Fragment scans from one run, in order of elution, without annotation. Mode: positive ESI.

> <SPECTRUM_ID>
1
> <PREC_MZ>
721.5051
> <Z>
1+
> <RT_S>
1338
Product m/z,rel. int.
704.523,9.9
703.706,93.5
702.677,72.4
689.665,5.2
688.703,4.1
685.677,13.1
684.645,3.7
675.774,5.4
663.526,5.7
662.719,4.5
661.832,6.1
653.410,12.8
637.562,3.3
597.453,6.2
581.509,5.2
580.573,100.0
579.584,18.9
566.816,3.5
565.565,6.7
551.608,5.5
465.433,4.3
439.460,5.5
437.430,6.4
425.455,7.4
424.487,3.5
423.491,5.3
421.379,4.8
411.445,4.4
409.357,27.4
406.412,6.2
380.338,16.0
353.323,3.0
279.222,4.5
243.240,3.3
$$$$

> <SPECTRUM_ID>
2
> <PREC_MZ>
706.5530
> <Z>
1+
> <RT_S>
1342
Product m/z,rel. int.
688.740,4.3
165.018,29.6
164.052,100.0
$$$$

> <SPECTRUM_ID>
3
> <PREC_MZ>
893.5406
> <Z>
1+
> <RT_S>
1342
Product m/z,rel. int.
615.243,13.0
614.237,31.7
583.218,11.0
555.223,100.0
$$$$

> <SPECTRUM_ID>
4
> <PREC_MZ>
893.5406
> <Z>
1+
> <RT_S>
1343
Product m/z,rel. int.
875.889,3.5
833.577,8.0
615.939,3.2
615.296,100.0
614.354,13.7
583.353,13.4
555.326,9.5
$$$$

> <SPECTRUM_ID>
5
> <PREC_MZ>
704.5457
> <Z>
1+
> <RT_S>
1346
Product m/z,rel. int.
686.611,4.7
563.548,26.6
164.977,4.6
164.016,100.0
$$$$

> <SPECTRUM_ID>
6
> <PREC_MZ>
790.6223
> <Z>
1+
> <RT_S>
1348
Product m/z,rel. int.
772.731,47.2
754.702,3.4
185.983,7.2
184.970,20.7
183.981,100.0
$$$$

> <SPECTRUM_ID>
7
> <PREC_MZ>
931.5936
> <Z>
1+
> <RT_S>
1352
Product m/z,rel. int.
931.593,36.9
857.557,4.3
653.296,100.0
652.288,40.7
621.272,16.2
593.276,52.1
$$$$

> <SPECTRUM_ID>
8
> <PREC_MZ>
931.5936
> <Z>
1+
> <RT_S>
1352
Product m/z,rel. int.
899.581,5.7
871.662,5.0
857.634,13.0
654.332,7.8
653.360,100.0
652.422,9.3
593.358,24.5
$$$$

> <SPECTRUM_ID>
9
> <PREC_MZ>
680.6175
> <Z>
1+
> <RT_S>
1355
Product m/z,rel. int.
680.610,100.0
662.607,85.7
661.589,4.1
644.596,21.2
626.586,8.4
539.488,6.2
468.403,5.9
438.393,3.4
384.383,8.1
314.269,4.4
298.273,12.9
296.258,17.3
294.244,2.9
280.263,24.9
279.232,3.4
278.247,31.0
277.216,3.9
263.237,4.9
262.253,20.8
261.221,19.3
260.237,19.8
250.252,2.9
245.226,4.8
243.210,5.8
155.143,2.6
141.127,5.1
133.101,2.7
131.085,3.1
123.117,3.9
121.101,4.2
121.064,5.7
119.085,3.9
109.101,4.7
107.085,2.9
97.100,4.0
95.085,6.3
$$$$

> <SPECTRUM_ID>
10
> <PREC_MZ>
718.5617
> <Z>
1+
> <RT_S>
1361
Product m/z,rel. int.
700.674,6.8
699.653,3.2
577.620,100.0
164.029,42.9
$$$$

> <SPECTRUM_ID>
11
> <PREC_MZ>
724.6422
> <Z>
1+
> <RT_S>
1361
Product m/z,rel. int.
706.743,6.0
489.509,10.1
488.521,100.0
486.579,6.5
380.404,7.4
$$$$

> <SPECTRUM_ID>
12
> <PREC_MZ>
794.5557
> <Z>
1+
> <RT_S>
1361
Product m/z,rel. int.
777.601,3.8
776.718,80.6
776.022,7.5
758.729,4.0
692.589,6.9
653.481,5.3
631.519,5.9
530.509,3.7
528.436,5.2
527.361,4.6
516.525,8.7
515.426,7.1
498.451,3.9
497.575,3.1
437.487,5.4
379.278,6.4
378.257,17.2
368.296,7.8
163.995,100.0
$$$$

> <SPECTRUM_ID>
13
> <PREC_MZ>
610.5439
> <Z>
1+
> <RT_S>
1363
Product m/z,rel. int.
592.565,100.0
578.550,13.8
574.555,11.5
352.357,4.9
338.341,26.4
334.346,3.7
320.331,20.5
298.273,3.3
284.294,5.9
272.258,11.1
266.284,5.4
95.085,3.8
$$$$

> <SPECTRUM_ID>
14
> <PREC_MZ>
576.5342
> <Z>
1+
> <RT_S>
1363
Product m/z,rel. int.
559.519,6.1
558.565,42.5
557.604,11.0
540.551,3.3
501.492,3.2
340.370,3.3
338.290,17.4
324.248,100.0
320.309,6.2
319.281,18.7
314.277,3.5
313.235,11.3
307.234,11.1
306.258,39.5
295.246,14.0
289.207,3.5
270.263,9.5
263.209,10.4
245.196,5.3
239.186,5.4
237.193,3.5
$$$$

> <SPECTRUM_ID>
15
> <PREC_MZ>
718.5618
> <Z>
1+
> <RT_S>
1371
Product m/z,rel. int.
700.663,20.3
699.707,14.1
577.622,100.0
164.055,22.8
$$$$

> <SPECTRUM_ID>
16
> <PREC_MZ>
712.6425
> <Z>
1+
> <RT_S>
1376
Product m/z,rel. int.
694.710,4.2
489.423,15.7
488.470,100.0
474.505,5.9
460.469,9.5
$$$$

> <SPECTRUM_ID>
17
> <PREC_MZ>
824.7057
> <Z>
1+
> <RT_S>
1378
Product m/z,rel. int.
806.762,4.3
806.614,5.6
184.073,100.0
168.078,5.8
$$$$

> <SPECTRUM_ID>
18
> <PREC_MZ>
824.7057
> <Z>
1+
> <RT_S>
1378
Product m/z,rel. int.
807.718,5.0
806.758,100.0
788.778,12.1
765.463,7.5
184.062,5.0
$$$$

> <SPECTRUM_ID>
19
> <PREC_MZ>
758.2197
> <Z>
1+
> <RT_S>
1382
Product m/z,rel. int.
503.107,3.3
475.003,5.3
429.088,15.0
415.036,46.4
400.984,4.7
359.028,28.2
355.069,38.7
344.976,8.6
341.017,71.7
326.965,13.1
299.061,40.0
295.103,3.0
285.009,6.3
281.050,100.0
266.999,7.8
239.094,8.0
225.043,15.1
223.063,3.5
221.084,44.8
207.032,13.2
149.045,35.8
147.065,26.8
$$$$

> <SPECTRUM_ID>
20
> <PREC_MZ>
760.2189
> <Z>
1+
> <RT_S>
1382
Product m/z,rel. int.
431.086,11.3
430.089,6.5
429.087,7.3
417.034,39.1
416.036,18.8
415.036,25.9
361.025,18.2
360.028,10.6
359.027,21.5
357.067,23.7
356.070,14.1
355.069,30.2
343.015,44.0
342.017,27.3
341.017,55.3
328.962,7.4
326.964,10.2
301.059,19.0
300.062,13.7
299.061,37.0
283.048,43.6
282.051,35.5
281.051,100.0
266.998,7.9
239.094,9.6
227.039,5.7
225.043,16.5
223.080,16.0
222.084,13.2
221.084,49.3
207.032,15.7
184.073,15.0
151.041,6.7
150.044,5.9
149.045,52.2
147.065,39.1
$$$$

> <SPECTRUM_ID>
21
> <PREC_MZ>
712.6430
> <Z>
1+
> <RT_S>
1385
Product m/z,rel. int.
694.735,10.4
693.733,6.4
489.473,15.7
488.529,100.0
$$$$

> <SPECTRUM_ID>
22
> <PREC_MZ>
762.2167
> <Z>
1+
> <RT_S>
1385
Product m/z,rel. int.
419.032,4.5
418.035,4.1
417.034,7.6
416.037,3.2
361.025,6.1
357.067,8.2
356.069,3.3
345.012,4.3
344.015,5.8
343.014,13.7
342.017,5.1
341.016,5.9
301.058,7.9
300.061,3.9
299.061,5.1
284.048,4.1
283.047,17.7
282.051,9.3
281.050,12.6
225.043,3.3
223.080,6.2
222.084,4.1
221.084,8.8
184.073,100.0
151.041,3.5
149.062,3.1
149.044,10.7
147.065,7.9
$$$$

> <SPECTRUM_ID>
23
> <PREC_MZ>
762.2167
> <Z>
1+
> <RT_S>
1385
Product m/z,rel. int.
745.061,16.6
744.400,3.9
743.748,18.7
620.716,4.0
607.587,12.2
507.127,85.6
506.115,49.0
505.125,77.1
504.096,18.5
503.195,8.6
433.126,31.9
432.144,34.3
431.088,45.0
430.111,22.2
429.120,13.5
418.219,5.6
417.087,7.6
359.053,7.7
358.044,5.5
357.148,12.5
355.990,5.7
355.022,7.7
345.002,4.2
344.165,6.6
343.103,14.6
342.025,6.3
341.088,3.8
301.119,9.6
300.107,6.9
299.082,5.0
285.016,17.3
284.066,20.7
282.989,75.5
281.978,37.6
281.000,54.7
184.079,100.0
$$$$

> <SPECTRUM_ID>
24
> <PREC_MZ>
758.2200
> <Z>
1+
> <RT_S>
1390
Product m/z,rel. int.
518.432,3.4
503.107,3.2
475.002,5.7
429.088,13.9
415.036,46.7
400.985,5.4
359.028,30.1
355.069,36.5
344.976,8.1
341.017,67.9
326.965,12.7
299.061,38.6
285.009,6.6
281.050,100.0
266.999,8.6
239.095,7.7
225.043,14.9
223.063,3.4
221.084,45.5
207.032,13.7
149.045,33.4
147.065,27.6
$$$$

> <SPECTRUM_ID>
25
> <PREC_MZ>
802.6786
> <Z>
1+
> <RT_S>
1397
Product m/z,rel. int.
784.848,13.2
640.712,41.1
183.997,100.0
$$$$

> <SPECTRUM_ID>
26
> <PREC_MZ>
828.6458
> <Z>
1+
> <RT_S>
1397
Product m/z,rel. int.
811.612,8.7
810.683,60.9
792.738,9.9
766.804,3.3
766.060,4.1
666.683,18.9
649.680,3.7
648.652,4.0
563.481,9.6
551.329,4.3
550.427,3.3
548.479,5.0
547.492,5.3
535.402,11.5
534.293,7.2
530.466,3.3
529.498,5.1
513.420,4.3
339.350,3.6
184.007,100.0
$$$$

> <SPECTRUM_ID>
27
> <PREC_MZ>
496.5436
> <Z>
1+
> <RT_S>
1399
Product m/z,rel. int.
296.341,56.4
268.256,100.0
240.258,40.8
$$$$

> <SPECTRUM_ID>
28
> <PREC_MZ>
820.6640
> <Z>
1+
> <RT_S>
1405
Product m/z,rel. int.
802.789,18.0
658.642,32.2
642.677,16.3
641.278,3.2
640.645,100.0
628.614,3.4
478.432,5.5
276.252,5.5
259.224,4.6
$$$$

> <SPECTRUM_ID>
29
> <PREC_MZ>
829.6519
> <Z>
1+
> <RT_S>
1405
Product m/z,rel. int.
811.549,3.5
801.566,3.1
551.266,16.7
550.258,3.7
535.270,23.5
534.262,9.2
517.258,8.8
429.371,14.5
411.362,12.0
185.077,11.9
184.073,100.0
$$$$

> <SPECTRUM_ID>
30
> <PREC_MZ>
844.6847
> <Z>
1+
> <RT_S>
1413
Product m/z,rel. int.
844.673,3.9
827.544,8.5
664.622,9.0
567.259,77.4
566.249,18.5
549.248,17.0
539.265,22.9
537.243,4.8
523.269,33.2
495.274,4.6
280.263,3.8
186.078,5.0
185.077,21.6
184.073,100.0
$$$$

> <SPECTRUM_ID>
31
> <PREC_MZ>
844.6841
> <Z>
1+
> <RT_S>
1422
Product m/z,rel. int.
844.689,11.4
826.676,5.9
780.866,4.6
771.349,5.4
664.625,18.5
646.597,4.4
582.915,4.8
567.259,18.5
523.271,7.4
480.081,4.7
422.090,4.3
362.110,4.3
240.852,3.8
185.077,10.1
184.073,100.0
171.159,4.0
150.049,4.6
149.137,5.1
107.012,4.9
$$$$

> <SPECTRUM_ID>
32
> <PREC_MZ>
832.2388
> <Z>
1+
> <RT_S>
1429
Product m/z,rel. int.
429.088,5.2
415.036,21.0
400.984,13.7
359.028,12.1
355.069,100.0
344.976,5.1
341.017,31.9
326.965,8.7
299.061,22.2
285.009,13.8
281.050,60.5
266.999,19.3
239.094,8.9
225.042,12.2
221.084,54.6
207.032,11.0
184.073,14.2
149.045,23.9
147.065,16.9
$$$$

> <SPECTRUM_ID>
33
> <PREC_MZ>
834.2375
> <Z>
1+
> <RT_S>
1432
Product m/z,rel. int.
417.034,18.8
416.035,10.4
415.035,17.4
402.981,12.4
400.984,7.9
361.029,6.8
360.026,5.6
359.029,11.2
357.067,73.2
356.070,43.5
355.069,100.0
343.015,21.2
342.017,16.7
341.017,35.2
328.963,5.5
326.965,8.9
301.057,9.8
300.061,9.9
299.061,29.6
287.005,6.5
285.009,16.6
283.048,26.4
282.050,25.5
281.050,69.4
267.999,8.0
266.998,21.9
239.094,11.9
225.043,15.5
223.080,16.2
222.084,16.6
221.084,80.3
207.033,13.2
150.043,5.4
149.062,6.5
149.045,36.7
147.065,32.5
$$$$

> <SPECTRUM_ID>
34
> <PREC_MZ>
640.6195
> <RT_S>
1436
Product m/z,rel. int.
622.601,100.0
604.594,27.4
592.590,6.2
468.477,34.3
412.414,28.2
399.367,4.9
358.356,10.0
357.355,11.9
356.353,6.2
302.295,30.1
301.293,57.9
300.289,43.0
299.319,6.6
284.285,33.9
283.282,86.7
282.278,67.5
267.259,9.4
266.258,23.2
265.271,52.1
264.268,36.5
253.271,10.5
252.268,9.4
$$$$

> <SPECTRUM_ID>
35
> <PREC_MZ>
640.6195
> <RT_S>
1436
Product m/z,rel. int.
622.700,100.0
621.739,94.2
604.750,23.5
603.759,29.5
592.723,7.3
591.764,8.6
400.462,4.3
399.461,11.2
398.455,6.2
358.438,3.9
302.329,5.4
301.364,19.1
300.365,17.9
284.320,9.0
283.332,37.5
282.350,35.0
266.331,8.1
265.324,23.1
$$$$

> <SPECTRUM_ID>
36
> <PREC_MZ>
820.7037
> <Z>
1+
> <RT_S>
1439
Product m/z,rel. int.
802.810,31.5
556.527,8.6
529.530,3.0
528.488,100.0
510.477,32.6
500.447,3.7
$$$$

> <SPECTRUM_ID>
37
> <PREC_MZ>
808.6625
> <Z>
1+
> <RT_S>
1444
Product m/z,rel. int.
790.791,16.4
646.647,27.9
630.672,14.7
628.645,100.0
616.684,5.2
262.222,5.7
$$$$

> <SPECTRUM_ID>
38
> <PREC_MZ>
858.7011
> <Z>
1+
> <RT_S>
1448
Product m/z,rel. int.
841.695,13.2
840.802,63.4
826.807,3.3
823.729,3.1
822.740,8.6
696.701,100.0
678.723,3.1
580.435,7.1
571.624,3.5
559.499,3.8
$$$$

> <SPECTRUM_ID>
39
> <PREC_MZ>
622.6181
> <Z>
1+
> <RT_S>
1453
Product m/z,rel. int.
622.620,100.0
605.604,14.2
604.599,13.2
366.373,3.5
341.361,7.8
340.357,22.4
323.331,8.2
301.293,20.7
300.290,77.3
296.331,3.7
283.282,13.9
282.279,50.1
266.256,6.0
265.254,23.8
264.268,47.7
252.269,6.0
109.101,3.8
97.101,2.7
95.085,4.8
$$$$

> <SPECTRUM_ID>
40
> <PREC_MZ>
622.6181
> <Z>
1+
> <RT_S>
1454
Product m/z,rel. int.
605.681,18.1
604.739,100.0
586.734,6.0
301.327,5.8
300.351,59.6
265.334,13.4
$$$$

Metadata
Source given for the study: soil microbial community
Mass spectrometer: LTQ Orbitrap Velos Pro
Material: arid grassland soil
Treatment: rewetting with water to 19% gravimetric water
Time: 90 min after wet-up
Method: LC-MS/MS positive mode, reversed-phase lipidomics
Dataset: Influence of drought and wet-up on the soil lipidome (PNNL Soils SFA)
